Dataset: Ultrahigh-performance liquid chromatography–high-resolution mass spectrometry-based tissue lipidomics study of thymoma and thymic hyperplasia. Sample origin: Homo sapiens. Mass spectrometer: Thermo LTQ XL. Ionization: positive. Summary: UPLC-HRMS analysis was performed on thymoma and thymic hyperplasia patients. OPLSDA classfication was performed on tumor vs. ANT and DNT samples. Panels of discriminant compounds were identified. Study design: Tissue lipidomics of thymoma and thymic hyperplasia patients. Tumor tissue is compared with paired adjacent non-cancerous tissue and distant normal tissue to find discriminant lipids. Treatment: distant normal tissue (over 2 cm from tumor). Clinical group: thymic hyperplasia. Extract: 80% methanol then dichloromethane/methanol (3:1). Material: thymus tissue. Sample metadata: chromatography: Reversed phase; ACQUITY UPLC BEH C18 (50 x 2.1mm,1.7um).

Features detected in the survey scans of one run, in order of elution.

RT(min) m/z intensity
6.27 198.270 2.8e4
6.27 424.450 1.9e4
6.27 518.491 1.0e4
6.27 721.585 1.0e4
6.27 756.055 8.7e3
6.28 768.592 5.8e4
6.28 782.679 4.5e4
6.28 782.461 3.9e4
6.28 703.667 3.1e4
6.28 200.147 2.4e4
6.28 782.235 1.2e4
6.28 818.604 9.5e3
6.28 1146.334 8.9e3
6.30 783.506 3.0e4
6.30 766.527 1.8e4
6.30 821.526 1.7e4
6.30 782.309 1.5e4
6.30 782.188 1.4e4
6.30 783.703 1.2e4
6.30 185.377 1.2e4
6.30 1165.908 1.1e4
6.30 794.061 1.1e4
6.30 782.966 9.5e3
6.30 183.141 7.9e3
6.31 783.646 3.6e4
6.31 198.273 3.3e4
6.31 195.896 1.7e4
6.31 792.571 1.6e4
6.31 783.712 1.5e4
6.31 755.052 1.5e4
6.31 762.549 1.4e4
6.31 429.380 1.4e4
6.31 783.752 1.4e4
6.31 783.735 1.2e4
6.31 966.101 1.2e4
6.31 774.553 1.1e4
6.31 782.197 1.1e4
6.31 751.572 1.0e4
6.31 785.120 8.6e3
6.31 315.465 8.4e3
6.31 801.541 7.9e3
6.33 195.645 3.7e4
6.33 732.592 3.0e4
6.33 782.287 1.8e4
6.33 783.687 1.6e4
6.33 782.319 1.5e4
6.33 754.537 1.4e4
6.33 782.867 1.4e4
6.33 782.337 1.3e4
6.33 786.594 1.3e4
6.33 732.513 1.2e4
6.33 195.770 1.2e4
6.33 782.891 1.0e4
6.33 782.117 8.7e3
6.33 754.063 8.2e3
6.33 782.953 8.1e3
6.34 790.536 8.1e4
6.34 782.469 3.5e4
6.34 820.523 2.9e4
6.34 782.436 2.5e4
6.34 898.535 1.5e4
6.34 783.695 1.4e4
6.34 866.520 1.2e4
6.34 782.262 1.2e4
6.34 782.169 1.1e4
6.34 1166.911 1.0e4
6.34 782.941 9.0e3
6.34 681.485 9.0e3
6.34 791.555 8.0e3
6.34 776.255 7.9e3
6.36 782.641 7.9e4
6.36 200.144 2.2e4
6.36 782.811 1.6e4
6.36 410.761 1.3e4
6.36 732.615 9.5e3
6.36 782.214 8.8e3
6.36 782.912 8.4e3
6.37 783.638 3.6e4
6.37 782.665 3.3e4
6.37 704.639 1.7e4
6.37 808.656 1.5e4
6.37 808.510 1.4e4
6.37 808.525 1.4e4
6.37 762.046 1.2e4
6.37 782.299 1.1e4
6.37 782.144 1.0e4
6.39 808.622 4.7e4
6.39 808.548 3.1e4
6.39 782.427 2.2e4
6.39 703.691 1.5e4
6.39 782.733 1.4e4
6.39 809.642 9.2e3
6.40 928.588 1.6e4
6.40 775.054 8.4e3
6.40 236.113 7.9e3
6.42 228.196 1.0e4
6.43 703.509 2.5e4
6.43 830.565 2.0e4
6.43 661.528 1.5e4
6.43 280.264 1.1e4
6.43 904.589 1.0e4
6.43 809.529 8.7e3
6.43 114.091 8.1e3
6.45 742.575 3.4e4
6.45 406.329 3.3e4
6.45 703.633 2.8e4
6.45 809.626 2.2e4
6.45 703.480 1.9e4
6.45 202.149 1.1e4
6.45 768.572 1.0e4
6.45 151.035 9.9e3
6.45 704.684 9.4e3
6.45 744.518 7.9e3
6.47 703.646 2.5e4
6.47 723.049 9.6e3
6.48 728.559 1.7e4
6.48 809.550 1.6e4
6.48 707.586 1.3e4
6.50 384.360 1.1e4
6.50 705.613 1.1e4
6.50 755.607 1.0e4
6.50 754.577 8.5e3
6.50 384.356 8.3e3
6.51 703.681 1.4e4
6.51 781.571 9.0e3
6.51 770.594 8.1e3
6.51 704.652 7.8e3
6.53 182.577 8.9e3
6.54 781.619 1.3e4
6.54 122.125 1.1e4
6.56 758.762 3.9e4
6.56 759.464 3.8e4
6.56 782.539 3.7e4
6.56 816.588 1.9e4
6.56 743.581 8.5e3
6.57 758.782 4.7e4
6.57 758.370 4.3e4
6.57 784.600 4.0e4
6.57 758.330 2.7e4
6.57 800.561 1.6e4
6.57 759.923 1.5e4
6.57 743.054 1.5e4
6.57 761.313 1.5e4
6.57 816.556 7.9e3
6.59 758.465 7.8e4
6.59 781.553 6.9e4
6.59 758.361 3.8e4
6.59 759.863 2.1e4
6.59 793.549 2.0e4
6.59 759.013 1.9e4
6.59 1149.343 1.8e4
6.59 758.122 1.7e4
6.59 760.658 1.7e4
6.59 1156.842 1.6e4
6.59 760.969 1.3e4
6.59 338.330 1.2e4
6.59 758.007 1.2e4
6.59 1181.751 1.0e4
6.59 761.106 8.7e3
6.60 758.728 6.3e4
6.60 874.536 3.6e4
6.60 777.541 3.5e4
6.60 758.920 2.9e4
6.60 758.317 2.8e4
6.60 758.225 2.8e4
6.60 758.988 1.9e4
6.60 758.038 1.5e4
6.60 761.266 1.3e4
6.60 761.133 1.3e4
6.60 758.050 1.3e4
6.60 1173.328 1.2e4
6.60 761.205 1.2e4
6.61 760.554 7.4e4
6.61 758.306 4.4e4
6.61 758.831 3.6e4
6.61 758.295 3.6e4
6.61 758.271 3.3e4
6.61 769.557 2.8e4
6.61 758.191 2.8e4
6.61 758.247 2.7e4
6.61 758.935 2.2e4
6.61 758.107 1.9e4
6.61 759.935 1.9e4
6.61 759.908 1.9e4
6.61 759.221 1.9e4
6.61 759.293 1.8e4
6.61 758.063 1.7e4
6.61 760.903 1.5e4
6.61 758.123 1.4e4
6.61 758.018 1.3e4
6.61 757.993 9.0e3
6.63 760.603 6.3e4
6.63 198.273 6.2e4
6.63 189.770 5.3e4
6.63 759.657 4.7e4
6.63 200.145 4.5e4
6.63 189.896 3.7e4
6.63 758.966 3.7e4
6.63 758.177 3.4e4
6.63 759.410 3.4e4
